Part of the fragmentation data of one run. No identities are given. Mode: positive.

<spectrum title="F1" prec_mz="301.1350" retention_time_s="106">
<mz>277.8132 287.7920 298.8792</mz>
<rel_int>1.00 0.38 0.33</rel_int>
</spectrum>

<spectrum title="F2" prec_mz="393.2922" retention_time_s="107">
<mz>212.0141 264.7392 379.2826 393.2919</mz>
<rel_int>0.05 0.07 0.06 1.00</rel_int>
</spectrum>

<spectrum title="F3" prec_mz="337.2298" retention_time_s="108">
<mz>81.0940 335.2275 335.6587 337.2341</mz>
<rel_int>0.04 0.09 0.02 1.00</rel_int>
</spectrum>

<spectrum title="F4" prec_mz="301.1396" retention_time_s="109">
<mz>94.5162 200.2911</mz>
<rel_int>1.00 0.45</rel_int>
</spectrum>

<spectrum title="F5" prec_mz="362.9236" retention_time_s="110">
<mz>344.2210 361.2235</mz>
<rel_int>0.76 1.00</rel_int>
</spectrum>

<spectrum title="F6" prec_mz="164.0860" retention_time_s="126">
<mz>100.0737 103.0504 105.0657 106.0550 108.0378 121.0574 122.1649 124.0879 136.0713 145.9743 146.0738 146.1890 153.0476 160.1634 164.0877</mz>
<rel_int>1.00 0.16 0.44 0.13 0.15 0.09 0.13 0.24 0.11 0.05 0.27 0.03 0.17 0.18 0.06</rel_int>
</spectrum>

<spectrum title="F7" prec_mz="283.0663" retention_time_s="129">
<mz>100.0736 108.0467 110.0260 123.0746 124.0425 126.0528 136.0913 137.0358 152.0588 193.1162 281.0968</mz>
<rel_int>1.00 0.70 0.70 0.61 0.21 0.63 0.79 0.95 0.79 0.53 0.51</rel_int>
</spectrum>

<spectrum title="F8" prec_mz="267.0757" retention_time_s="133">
<mz>92.0216 96.0493 104.1120 108.0438 109.0517 110.0327 115.0462 119.0321 120.0433 136.0607 137.0661 139.8969</mz>
<rel_int>0.03 0.04 0.02 0.05 0.14 0.04 0.08 0.28 0.08 1.00 0.12 0.02</rel_int>
</spectrum>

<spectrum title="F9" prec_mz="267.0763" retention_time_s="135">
<mz>94.0391 107.0738 108.0788 109.0466 118.0751 119.0296 126.0336 134.0662 136.0594 137.0459 265.2273</mz>
<rel_int>0.10 0.06 0.03 0.11 0.04 0.32 0.05 0.06 1.00 0.31 0.05</rel_int>
</spectrum>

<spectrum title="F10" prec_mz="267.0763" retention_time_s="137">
<mz>107.0547 109.0459 113.0466 115.0505 118.0765 118.1259 119.0304 131.1244 136.0612 137.0389 138.0892 141.0333 147.1124 265.1159 267.0773</mz>
<rel_int>0.04 0.06 0.06 0.04 0.04 0.03 0.12 0.04 1.00 0.14 0.03 0.05 0.04 0.10 0.25</rel_int>
</spectrum>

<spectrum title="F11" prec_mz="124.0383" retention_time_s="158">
<mz>93.6693 119.8483 124.0394</mz>
<rel_int>0.20 0.47 1.00</rel_int>
</spectrum>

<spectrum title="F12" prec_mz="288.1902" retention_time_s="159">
<mz>92.0875 94.0613 105.0752 109.0596 110.0651 110.9586 118.0803 122.0602 124.0769 127.0598 137.0739 138.0388 140.0741 143.0586 271.1919 288.1882</mz>
<rel_int>0.05 0.08 0.11 0.08 0.13 0.02 0.05 0.43 0.07 0.06 0.06 0.09 0.18 0.04 0.07 1.00</rel_int>
</spectrum>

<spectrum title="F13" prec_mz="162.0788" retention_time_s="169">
<mz>91.0218 100.0612 103.0540 105.0735 108.0477 114.0225 118.0304 135.0645 137.0527 148.9223 149.0613 162.0766</mz>
<rel_int>0.27 0.61 0.65 1.00 0.29 0.34 0.28 0.06 0.19 0.08 0.14 0.15</rel_int>
</spectrum>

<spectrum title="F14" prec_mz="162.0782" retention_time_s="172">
<mz>90.9074 100.0805 105.0927 108.0808 109.0532 112.0279 118.0582 120.0703 135.0637 136.0530 137.9714 145.0589</mz>
<rel_int>0.04 0.24 1.00 0.37 0.31 0.21 0.38 0.21 0.60 0.37 0.15 0.53</rel_int>
</spectrum>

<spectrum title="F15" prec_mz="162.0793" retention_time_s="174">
<mz>91.0289 93.0319 94.0335 100.0712 103.0702 105.0679 105.1405 106.0339 107.0466 108.0535 119.1575 120.9407 121.0711 123.0613 123.9753 135.0693 136.0474 144.9112</mz>
<rel_int>0.63 0.19 0.34 0.63 0.13 0.73 0.04 0.14 0.16 1.00 0.06 0.10 0.23 0.19 0.03 0.42 0.18 0.03</rel_int>
</spectrum>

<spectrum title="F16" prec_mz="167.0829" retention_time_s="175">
<mz>62.0303 93.0360 95.0540 96.0609 106.0589 108.0764 109.0697 125.0687</mz>
<rel_int>0.14 0.50 1.00 0.34 0.29 1.00 0.86 0.38</rel_int>
</spectrum>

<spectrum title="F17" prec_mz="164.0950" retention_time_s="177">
<mz>91.0285 93.0307 94.0326 100.0696 101.0101 105.0701 107.0311 108.0458 109.0409 110.0423 117.0496 119.0600 120.0394 121.0473 121.9654 122.0537 135.0630 148.0527 150.0595 162.0744</mz>
<rel_int>0.20 0.60 0.51 0.24 0.11 0.78 0.35 0.77 0.27 0.25 0.18 0.21 1.00 0.86 0.06 0.18 0.26 0.20 0.24 0.31</rel_int>
</spectrum>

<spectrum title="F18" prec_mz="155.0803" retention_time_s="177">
<mz>93.0550 94.0642 95.0433 101.0291 124.0705 136.0853 137.0777</mz>
<rel_int>1.00 0.49 0.09 0.45 0.44 0.62 0.40</rel_int>
</spectrum>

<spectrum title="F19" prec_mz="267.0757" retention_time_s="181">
<mz>93.9364 94.0336 95.0797 106.0600 107.0366 110.0343 115.0388 116.0377 118.0653 120.0965 124.0800 131.0685 136.0591 150.1066 195.2029 267.0750</mz>
<rel_int>0.04 0.10 0.18 0.15 0.19 0.30 0.18 0.17 0.16 0.14 0.12 0.14 1.00 0.03 0.07 0.54</rel_int>
</spectrum>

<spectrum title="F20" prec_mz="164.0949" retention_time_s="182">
<mz>91.0493 92.0238 93.0248 94.0380 96.0496 100.0720 103.0509 105.0613 107.0330 108.0437 109.0310 110.0708 119.0357 120.0405 121.0497 122.0524 123.0726 137.0763 149.0686 152.0422 162.0705 164.0956</mz>
<rel_int>0.04 0.11 0.24 0.41 0.12 0.08 0.07 0.16 0.25 0.56 0.09 0.06 0.26 1.00 0.86 0.43 0.15 0.08 0.06 0.05 0.04 0.78</rel_int>
</spectrum>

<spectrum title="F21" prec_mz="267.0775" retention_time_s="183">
<mz>50.0274 103.0500 110.0660 112.0556 115.0324 119.0391 122.0692 128.0476 136.0618 137.0463 267.0807</mz>
<rel_int>0.31 0.26 0.30 0.28 0.28 0.89 0.30 0.28 1.00 0.44 0.29</rel_int>
</spectrum>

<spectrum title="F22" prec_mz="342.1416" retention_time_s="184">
<mz>91.0394 95.0619 113.9559 115.0339 119.0302 136.0568 137.0730 148.0478 161.0582 195.0132 243.8312 304.1795 308.1209 315.0480 326.3538 340.1862</mz>
<rel_int>0.77 0.88 0.77 0.64 0.94 0.94 1.00 0.91 0.94 0.48 0.70 0.73 0.55 0.48 0.17 0.72</rel_int>
</spectrum>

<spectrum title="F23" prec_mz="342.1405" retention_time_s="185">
<mz>99.0914 106.0533 107.0403 121.0438 136.0533 136.9419 211.2500 250.1015 307.0441 324.9732 326.8373 340.1471</mz>
<rel_int>0.53 0.57 0.44 0.41 1.00 0.10 0.15 0.27 0.33 0.43 0.30 0.44</rel_int>
</spectrum>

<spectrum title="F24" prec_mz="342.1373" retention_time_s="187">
<mz>99.0850 103.0438 105.0338 117.0490 119.0311 123.0735 136.0550 250.0934 251.1109 259.0861 262.1450 296.1008 299.0949 308.1311 314.0510 321.0478 325.1716 325.2968 326.2032</mz>
<rel_int>0.57 0.90 0.68 0.10 0.51 0.63 0.65 1.00 0.65 0.59 0.86 0.67 0.51 0.59 0.48 0.67 0.41 0.43 0.19</rel_int>
</spectrum>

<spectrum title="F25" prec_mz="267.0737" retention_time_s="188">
<mz>94.0322 119.0338 130.1003 136.0586 137.0666 148.0958 152.0227 189.9580 265.1225 267.0771</mz>
<rel_int>0.30 0.27 0.26 1.00 0.08 0.16 0.22 0.05 0.18 0.46</rel_int>
</spectrum>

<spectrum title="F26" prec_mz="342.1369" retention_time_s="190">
<mz>97.0300 100.1066 107.0466 110.0536 120.0421 121.0481 122.0703 125.0676 127.0977 136.0621 137.0728 152.0326 154.8865 199.1050 250.0884 257.0043 294.1275 319.6617 325.0991 326.2261</mz>
<rel_int>0.27 0.19 0.14 0.22 0.24 0.15 0.13 0.06 0.23 1.00 0.19 0.18 0.06 0.04 0.09 0.14 0.10 0.03 0.23 0.18</rel_int>
</spectrum>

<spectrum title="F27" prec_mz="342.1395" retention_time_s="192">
<mz>94.0383 97.0267 99.0533 103.0284 105.0268 110.0702 119.0261 135.9933 136.0643 162.0615 163.0787 204.0952 250.0980 255.9824 279.8705 286.8132 299.0155 301.0289 317.0143 323.1482 339.3781 342.1404</mz>
<rel_int>0.18 0.37 0.16 0.09 0.19 0.12 0.13 0.04 1.00 0.03 0.15 0.14 0.03 0.15 0.08 0.07 0.12 0.16 0.05 0.06 0.04 0.35</rel_int>
</spectrum>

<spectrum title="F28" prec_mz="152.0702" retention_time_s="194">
<mz>96.0369 108.0777 108.9495 110.0642 152.0675</mz>
<rel_int>0.24 0.34 0.18 1.00 0.52</rel_int>
</spectrum>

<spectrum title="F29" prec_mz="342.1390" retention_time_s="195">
<mz>96.0425 97.0201 103.0265 109.0427 109.0952 123.0678 135.9740 136.0641 162.0763 178.0203 250.0861 251.2099 258.0743 260.0977 269.0903 295.0342 299.0228 305.2517 305.9629 323.1497 323.9722 340.2310</mz>
<rel_int>0.19 0.17 0.16 0.13 0.17 0.18 0.07 1.00 0.20 0.19 0.32 0.10 0.06 0.08 0.13 0.16 0.09 0.08 0.10 0.22 0.07 0.10</rel_int>
</spectrum>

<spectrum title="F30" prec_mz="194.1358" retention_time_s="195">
<mz>94.0577 104.0438 105.0505 106.0618 107.0588 108.0707 110.0026 110.0626 118.0611 119.0676 120.0757 120.9482 121.0767 122.0727 123.0388 123.1047 132.0632 133.0712 134.0660 135.0933 149.0707 177.1007</mz>
<rel_int>0.47 0.68 0.44 0.56 0.51 0.66 0.18 0.30 0.22 0.28 0.36 0.17 1.00 0.57 0.18 0.24 0.24 0.33 0.50 0.16 0.21 0.29</rel_int>
</spectrum>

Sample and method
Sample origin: Bacteria (unidentified marine isolate)
MS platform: micrOTOF-Q II
Run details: method: C18 reverse phase, ESI positive, micrOTOF-Q II; material: bacterial culture extract; extract: ethyl acetate; insecticidal activity class: C; medium: A1 liquid medium
Project: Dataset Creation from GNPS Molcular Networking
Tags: Marine, Bacteria
Accession: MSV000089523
